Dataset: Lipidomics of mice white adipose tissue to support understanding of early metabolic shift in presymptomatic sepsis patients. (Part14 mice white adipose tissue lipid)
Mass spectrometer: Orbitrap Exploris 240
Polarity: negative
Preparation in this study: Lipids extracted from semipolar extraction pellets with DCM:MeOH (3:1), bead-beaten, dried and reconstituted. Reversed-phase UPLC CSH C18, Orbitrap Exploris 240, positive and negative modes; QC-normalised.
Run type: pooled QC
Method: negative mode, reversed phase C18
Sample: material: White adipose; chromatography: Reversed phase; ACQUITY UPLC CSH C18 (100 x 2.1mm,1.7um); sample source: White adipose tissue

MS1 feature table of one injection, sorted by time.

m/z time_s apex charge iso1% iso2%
438.059 112 1.2e6 1 20 87
521.082 112 1.1e6 1 43 29
567.088 112 1.1e6 1 44 33
448.087 112 4.9e5 1 21 50
297.047 112 4.8e5 - - -
519.103 112 4.5e5 1 47 19
493.069 112 4.3e5 1 42 22
406.145 112 3.6e5 1 27 -
235.926 112 3.1e5 - - -
300.026 113 1.2e6 - - -
301.023 113 7.6e5 1 12 -
442.052 113 3.3e5 - - -
595.101 113 3.1e5 1 46 26
666.005 113 1.4e6 1 47 36
523.061 113 6.2e5 1 41 31
658.974 114 4.2e5 1 51 -
727.100 114 3.2e5 1 56 41
568.362 115 2.5e6 1 29 7
206.973 116 2.6e6 - - -
219.845 116 6.0e5 - - -
221.025 116 2.9e5 - - -
221.842 117 4.0e5 - - -
215.868 117 3.3e5 - - -
655.976 117 1.6e6 1 48 65
645.948 117 7.1e5 1 44 95
577.085 118 2.0e6 1 43 28
596.009 118 1.8e6 1 44 58
637.053 118 1.5e6 1 56 35
585.981 118 8.2e5 1 38 94
697.973 119 1.1e6 1 54 53
695.975 119 8.0e5 1 56 -
300.026 119 7.7e5 - - -
301.023 119 6.4e5 - - -
722.008 119 6.1e5 1 50 41
658.004 119 4.3e5 1 62 -
623.109 119 3.9e5 1 46 -
507.121 120 1.6e6 1 45 24
664.061 120 8.6e5 1 48 38
447.064 120 8.4e5 1 37 22
668.033 120 7.3e5 - - -
730.039 120 6.8e5 - - -
731.039 120 5.2e5 - - -
695.110 120 5.1e5 1 58 40
521.082 120 5.0e5 - - -
243.053 120 4.7e5 - - -
720.091 120 3.7e5 - - -
693.034 120 3.3e5 - - -
667.116 120 2.8e5 - - -
679.063 120 2.7e5 - - -
561.131 121 2.0e6 1 50 32
480.309 121 1.8e6 1 37 -
203.087 121 1.7e6 - - -
298.047 121 1.7e6 - - -
299.043 121 1.4e6 1 10 -
285.065 121 8.9e5 - - -
609.135 121 7.7e5 1 40 -
635.059 121 7.5e5 1 56 -
625.105 121 5.8e5 1 30 -
1122.192 121 5.7e5 - - -
701.086 121 5.7e5 1 68 66
317.072 121 5.4e5 - - -
560.134 121 5.1e5 - - -
203.074 121 5.1e5 - - -
683.005 121 4.9e5 1 63 75
227.022 121 4.2e5 - - -
201.071 121 4.1e5 - - -
625.030 121 3.7e5 - - -
615.118 121 3.5e5 1 64 -
1169.195 121 3.4e5 - - -
1125.107 121 3.2e5 - - -
227.494 121 2.9e5 - - -
686.006 121 2.7e5 - - -
694.035 121 2.6e5 - - -
607.137 121 1.9e6 - - -
608.137 121 1.2e6 - - -
720.011 121 9.8e5 1 56 -
1123.193 121 7.5e5 - - -
359.084 121 6.8e5 - - -
431.032 121 5.8e5 1 39 43
719.091 121 4.8e5 - - -
606.140 121 4.6e5 - - -
810.015 121 3.0e5 - - -
811.016 121 2.9e5 - - -
738.016 121 2.7e5 - - -
502.859 121 2.7e5 - - -
327.233 123 1.1e6 1 27 -
748.044 123 4.7e5 1 73 44
954.261 123 4.4e5 - - -
962.291 123 3.5e5 - - -
873.398 123 3.2e5 - - -
693.135 123 3.1e5 - - -
732.038 123 3.0e5 - - -
357.014 123 2.7e5 - - -
454.134 123 8.2e5 - - -
889.369 123 4.8e5 1 63 47
490.111 123 4.1e5 - - -
952.262 123 2.9e5 - - -
617.116 123 2.9e5 - - -
452.023 123 2.7e5 - - -
595.101 124 9.2e5 1 58 33
649.089 124 6.2e5 1 49 -
456.131 124 5.2e5 - - -
433.011 124 4.7e5 - - -
678.062 124 4.2e5 - - -
833.307 124 4.2e5 1 70 57
492.108 124 4.1e5 - - -
862.260 124 3.0e5 1 57 56
727.104 125 7.7e5 1 60 45
675.024 125 6.4e5 - - -
451.022 125 5.6e5 - - -
852.231 125 4.3e5 1 65 84
712.029 125 8.8e5 1 55 46
701.999 126 8.9e5 1 55 79
683.076 126 5.2e5 - - -
669.034 126 3.8e5 - - -
685.078 126 3.5e5 1 49 -
697.973 126 7.4e5 1 46 47
637.052 126 5.9e5 1 45 32
684.080 126 3.7e5 - - -
1050.170 126 2.7e5 1 96 -
577.084 127 1.0e6 1 42 27
596.010 127 8.1e5 1 43 57
606.038 127 5.2e5 1 47 28
256.955 127 3.9e5 - - -
585.981 127 3.8e5 - - -
587.978 127 3.7e5 - - -
210.950 127 3.6e5 - - -
655.976 127 2.9e5 1 53 55
219.845 127 2.7e5 - - -
710.049 127 2.6e5 - - -
785.093 128 2.8e5 - - -
490.111 128 2.5e6 1 21 93
455.137 128 1.1e6 - - -
494.105 128 8.0e5 1 22 -
458.128 128 4.6e5 - - -
206.973 129 2.6e6 - - -
505.051 129 4.3e5 1 42 26
542.179 129 3.5e5 1 29 -
873.397 129 3.1e5 1 47 43
452.139 129 2.7e5 - - -
474.192 130 7.0e5 1 27 -
417.243 130 5.2e5 1 21 -
604.150 130 4.9e5 1 31 -
672.137 130 4.1e5 1 31 -
311.169 130 1.5e6 1 21 5
325.184 130 1.3e6 1 22 -
752.510 130 8.8e5 1 48 12
339.200 130 8.0e5 1 22 -
735.520 130 5.0e5 1 42 -
731.066 130 4.9e5 1 70 65
265.148 130 4.4e5 - - -
440.888 130 4.0e5 - - -
288.936 130 3.9e5 - - -
277.184 130 3.4e5 - - -
495.221 130 2.9e5 1 22 -
429.195 130 2.8e5 1 27 -
421.226 131 8.0e5 1 23 -
297.153 131 6.5e5 1 15 -
693.548 131 5.7e5 1 40 -
357.013 131 5.1e5 1 36 22
391.262 131 4.6e5 1 28 -
320.886 131 3.1e5 - - -
500.207 131 3.0e5 - - -
373.045 132 1.7e6 1 32 17
445.084 132 4.4e5 1 35 -
803.396 132 3.5e5 1 58 71
372.901 132 2.9e5 - - -
464.163 132 1.0e6 - - -
431.032 132 8.6e5 1 34 23
655.065 132 6.0e5 1 63 36
242.943 132 4.8e5 - - -
466.160 132 4.5e5 - - -
249.978 132 4.0e5 - - -
225.008 132 3.9e5 - - -
235.926 132 3.7e5 - - -
471.254 132 2.8e5 1 21 -
801.400 132 2.8e5 - - -
452.139 133 3.4e5 - - -
490.111 134 1.9e6 1 19 103
303.233 134 8.8e5 - - -
301.023 134 6.2e5 1 17 -
449.043 134 6.2e5 1 31 34
494.105 134 5.3e5 1 27 -
859.345 134 4.7e5 1 71 -
458.128 134 4.3e5 - - -
568.030 134 4.1e5 - - -
1025.161 134 3.5e5 - - -
416.055 134 3.4e5 - - -
215.869 134 2.6e5 - - -
666.005 134 2.2e6 1 49 39
584.078 134 1.7e6 - - -
953.121 134 1.7e6 1 71 68
585.079 134 1.1e6 - - -
586.076 134 7.8e5 - - -
414.058 134 3.1e5 - - -
464.074 134 3.0e5 - - -
717.104 135 1.6e6 1 61 47
300.026 135 9.2e5 - - -
680.057 135 7.8e5 1 62 -
1096.085 135 4.3e5 1 90 95
